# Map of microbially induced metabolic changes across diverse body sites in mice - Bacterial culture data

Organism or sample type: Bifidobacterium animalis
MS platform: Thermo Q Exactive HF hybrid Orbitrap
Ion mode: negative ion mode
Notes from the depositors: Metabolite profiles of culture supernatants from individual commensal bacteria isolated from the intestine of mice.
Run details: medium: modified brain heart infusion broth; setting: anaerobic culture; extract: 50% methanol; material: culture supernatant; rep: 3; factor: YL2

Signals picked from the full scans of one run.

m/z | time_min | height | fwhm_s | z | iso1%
85.999 | 3.12 | 1.3e4 | 31 | - | -
100.926 | 3.13 | 1.3e4 | 3 | - | -
138.019 | 3.19 | 2.6e4 | 10 | - | -
106.041 | 3.19 | 1.2e4 | 45 | - | -
328.077 | 3.20 | 8.3e4 | 15 | 1 | 14
312.119 | 3.20 | 5.0e4 | 8 | 1 | 14
295.090 | 3.20 | 3.7e4 | 8 | 1 | 12
334.100 | 3.20 | 2.9e4 | 7 | 1 | 14
160.061 | 3.20 | 2.3e4 | 13 | - | -
244.064 | 3.20 | 1.9e4 | 15 | 1 | 16
183.113 | 3.20 | 1.4e4 | 13 | - | -
137.024 | 3.20 | 1.4e4 | 7 | - | -
146.927 | 3.20 | 1.3e4 | 3 | - | -
184.934 | 3.21 | 6.5e4 | 9 | 1 | 6
181.939 | 3.21 | 2.7e4 | 7 | - | -
199.058 | 3.21 | 2.1e4 | 6 | - | -
249.084 | 3.21 | 1.1e4 | 7 | - | -
230.995 | 3.21 | 1.1e4 | 9 | - | -
85.065 | 3.21 | 1.1e4 | 5 | - | -
143.034 | 3.21 | 1.1e4 | 12 | - | -
84.990 | 3.22 | 8.2e4 | 6 | - | -
124.001 | 3.24 | 7.0e4 | 5 | - | -
169.025 | 3.24 | 3.3e4 | 6 | - | -
286.014 | 3.24 | 2.6e4 | 9 | 1 | 13
191.006 | 3.24 | 1.9e4 | 6 | - | -
146.923 | 3.24 | 1.8e4 | 5 | - | -
192.928 | 3.24 | 1.6e4 | 4 | - | -
136.051 | 3.24 | 1.5e4 | 7 | - | -
147.044 | 3.24 | 1.4e4 | 11 | - | -
233.042 | 3.24 | 1.3e4 | 7 | - | -
74.962 | 3.24 | 1.2e4 | 6 | - | -
319.998 | 3.24 | 1.1e4 | 5 | - | -
151.996 | 3.24 | 1.1e4 | 8 | - | -
139.944 | 3.25 | 1.1e5 | 12 | - | -
103.040 | 3.25 | 1.0e5 | 19 | 1 | 4
68.014 | 3.25 | 9.9e4 | 58 | - | -
135.894 | 3.25 | 6.3e4 | 15 | - | -
111.019 | 3.25 | 5.7e4 | 7 | - | -
110.035 | 3.25 | 4.1e4 | 8 | - | -
132.900 | 3.25 | 2.6e4 | 13 | - | -
